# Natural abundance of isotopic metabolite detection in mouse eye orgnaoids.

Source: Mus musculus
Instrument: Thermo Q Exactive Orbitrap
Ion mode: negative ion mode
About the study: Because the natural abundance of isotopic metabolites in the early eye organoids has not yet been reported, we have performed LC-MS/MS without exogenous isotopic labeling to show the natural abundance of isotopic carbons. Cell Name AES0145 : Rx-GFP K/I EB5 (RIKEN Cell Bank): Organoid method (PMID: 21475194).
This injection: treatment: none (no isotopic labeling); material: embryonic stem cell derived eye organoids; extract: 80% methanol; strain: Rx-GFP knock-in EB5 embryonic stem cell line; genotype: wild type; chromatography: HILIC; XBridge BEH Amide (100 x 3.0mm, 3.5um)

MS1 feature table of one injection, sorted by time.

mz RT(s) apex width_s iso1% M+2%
127.997 469 5.9e5 15 - -
133.014 469 3.2e5 26 - -
148.071 469 8.4e4 16 - -
76.012 469 5.3e4 15 - -
76.040 469 5.2e4 18 - -
462.989 470 1.1e5 13 - -
319.065 470 9.0e4 15 - -
694.670 470 7.0e4 11 - -
143.035 472 6.5e5 50 - -
128.044 472 2.1e5 24 - -
303.980 472 1.8e5 21 - -
157.025 472 1.5e5 26 - -
142.106 472 1.4e5 24 - -
89.070 472 1.3e5 16 - -
143.073 472 1.0e5 16 - -
175.044 472 8.2e4 13 - -
411.984 472 7.2e4 23 - -
170.024 472 6.9e4 31 - -
128.188 474 6.8e5 11 - -
205.039 474 3.0e5 32 - -
115.004 474 2.3e5 31 - -
133.061 474 1.9e5 50 - -
177.042 474 1.8e5 15 - -
189.079 474 1.2e5 15 - -
219.100 474 1.1e5 7 - -
202.108 474 1.0e5 16 - -
144.058 474 9.4e4 18 - -
103.024 475 1.0e6 36 - -
131.035 475 1.0e6 34 - -
203.042 475 8.7e5 26 - -
138.067 475 7.6e5 36 - -
61.988 475 6.4e5 36 - -
153.058 475 5.8e5 37 - -
202.091 475 4.9e5 39 - -
176.075 475 4.7e5 21 - -
147.049 475 4.0e5 27 - -
188.075 475 2.9e5 42 - -
157.062 475 2.5e5 36 - -
174.041 475 2.5e5 16 - -
190.054 475 1.6e5 23 - -
146.065 475 1.5e5 18 - -
181.038 475 1.4e5 19 - -
212.103 475 1.0e5 8 - -
213.087 475 9.4e4 15 - -
189.087 475 6.9e4 21 - -
318.061 477 1.0e6 21 - -
204.106 477 9.2e5 29 - -
282.084 477 7.2e5 21 - -
221.053 477 7.2e5 11 - -
127.996 477 6.9e5 15 - -
115.021 477 6.7e5 10 - -
145.070 477 6.0e5 27 - -
243.963 477 5.9e5 10 - -
316.121 477 5.1e5 11 - -
218.443 477 4.9e5 8 - -
148.991 477 4.7e5 8 - -
128.043 477 3.4e5 29 - -
132.012 477 3.3e5 16 - -
151.051 477 3.2e5 19 - -
174.105 477 3.2e5 24 - -
96.971 477 3.0e5 14 - -
243.062 477 2.9e5 24 - -
313.098 477 2.8e5 8 - -
256.059 477 2.8e5 13 - -
320.058 477 2.8e5 23 - -
192.067 477 2.6e5 24 - -
221.111 477 2.6e5 10 - -
198.068 477 2.5e5 26 - -
132.030 477 2.3e5 31 - -
184.053 477 2.2e5 11 - -
105.020 477 2.0e5 32 - -
193.070 477 1.9e5 27 - -
135.068 477 1.9e5 19 - -
159.066 477 1.8e5 8 - -
151.071 477 1.6e5 8 - -
179.085 477 1.6e5 29 - -
211.072 477 1.4e5 16 - -
132.868 477 1.4e5 18 - -
159.077 477 1.3e5 15 - -
195.077 477 1.2e5 19 - -
114.074 477 1.2e5 10 - -
152.047 477 9.3e4 8 - -
218.112 478 9.3e5 10 - -
129.032 478 6.7e5 34 - -
130.008 478 4.0e5 27 - -
226.968 478 2.8e5 8 - -
133.050 478 2.1e5 21 - -
182.110 478 1.9e5 21 - -
168.077 478 1.9e5 48 - -
199.091 478 1.6e5 23 - -
245.961 478 1.6e5 8 - -
217.119 478 1.3e5 16 - -
134.865 478 1.1e5 10 - -
219.101 480 9.2e5 11 - -
89.033 480 8.9e5 34 - -
176.002 480 6.4e5 8 - -
241.966 480 6.1e5 15 - -
129.019 480 4.1e5 15 - -
155.010 480 3.3e5 8 - -
136.892 480 3.1e5 10 - -
